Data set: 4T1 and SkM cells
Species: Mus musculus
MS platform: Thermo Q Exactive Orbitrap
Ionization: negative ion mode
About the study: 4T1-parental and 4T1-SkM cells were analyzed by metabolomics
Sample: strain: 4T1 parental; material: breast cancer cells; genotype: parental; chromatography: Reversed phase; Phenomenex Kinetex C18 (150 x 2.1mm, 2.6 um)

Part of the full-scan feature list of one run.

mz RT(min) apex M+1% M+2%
125.899 1.80 4.1e4 - -
85.028 1.80 3.6e4 - -
101.932 1.80 3.0e4 - -
155.070 1.80 3.0e4 - -
380.051 1.80 2.8e4 - -
503.108 1.80 2.6e4 53 -
255.160 1.80 2.6e4 - -
242.073 1.80 2.6e4 - -
194.988 1.80 2.6e4 - -
545.205 1.80 2.5e4 - -
222.070 1.80 2.0e4 - -
323.039 1.80 1.8e4 - -
157.061 1.80 1.7e4 - -
207.051 1.80 1.7e4 - -
144.066 1.80 1.5e4 - -
181.086 1.80 1.4e4 - -
279.126 1.80 1.4e4 - -
226.145 1.80 1.1e4 - -
225.113 1.80 1.0e4 - -
155.873 1.80 9.0e3 - -
377.021 1.80 9.1e4 29 -
301.041 1.80 8.8e4 - -
359.135 1.80 8.7e4 - -
118.926 1.80 8.4e4 - -
411.127 1.80 7.4e4 - -
394.975 1.80 4.7e4 - -
425.144 1.80 3.9e4 - -
353.070 1.80 3.6e4 - -
397.060 1.80 3.2e4 - -
278.051 1.80 2.6e4 - -
367.086 1.80 2.5e4 - -
323.150 1.80 2.2e4 - -
349.106 1.80 1.6e4 - -
136.039 1.80 1.6e4 - -
263.132 1.80 1.3e4 - -
128.070 1.80 1.2e4 - -
359.011 1.80 1.2e4 - -
130.050 1.80 9.1e3 - -
240.160 1.81 9.5e4 - -
302.073 1.81 9.1e4 - -
373.150 1.81 3.0e4 - -
149.023 1.81 2.8e4 - -
337.054 1.81 2.3e4 - -
267.160 1.81 2.3e4 - -
222.066 1.81 2.2e4 - -
223.064 1.81 1.8e4 - -
261.153 1.81 1.6e4 - -
423.027 1.81 1.5e4 - -
84.950 1.81 1.5e4 - -
145.923 1.81 1.4e4 - -
361.081 1.81 1.1e4 - -
431.048 1.81 9.9e3 - -
177.040 1.81 7.2e3 - -
276.054 1.82 6.9e4 - -
307.065 1.82 5.9e4 - -
155.082 1.82 3.1e4 - -
327.164 1.82 2.6e4 - -
211.134 1.82 1.8e4 - -
321.081 1.82 1.8e4 - -
142.050 1.82 1.7e4 - -
99.044 1.82 1.6e4 - -
171.019 1.82 1.6e4 - -
223.046 1.82 1.3e4 - -
125.060 1.82 1.1e4 - -
131.034 1.82 1.1e4 - -
72.992 1.82 8.5e3 - -
129.975 1.82 8.4e3 - -
227.122 1.82 8.3e3 - -
76.968 1.82 4.1e4 - -
281.089 1.82 2.3e4 - -
71.012 1.82 2.2e4 - -
327.093 1.82 1.7e4 - -
169.159 1.82 1.7e4 - -
127.896 1.82 1.6e4 - -
249.116 1.82 1.2e4 - -
425.129 1.82 1.1e4 - -
147.946 1.82 8.5e3 - -
146.024 1.83 1.0e5 - -
310.164 1.83 8.3e4 - -
295.138 1.83 3.3e4 - -
152.967 1.83 2.3e4 - -
99.007 1.83 1.2e4 - -
269.069 1.83 9.5e3 - -
201.113 1.83 5.9e4 - -
194.905 1.83 2.4e4 - -
162.019 1.83 2.2e4 - -
311.150 1.83 2.2e4 - -
357.014 1.83 2.0e4 - -
225.149 1.83 1.6e4 - -
341.179 1.83 1.5e4 - -
183.175 1.83 1.5e4 - -
127.075 1.83 1.5e4 - -
111.007 1.83 1.1e4 - -
127.014 1.83 8.0e3 - -
233.046 1.84 1.0e5 - -
339.003 1.84 9.9e4 26 -
201.149 1.84 9.0e4 11 -
251.113 1.84 8.0e4 - -
283.138 1.84 7.3e4 - -
205.107 1.84 7.3e4 - -
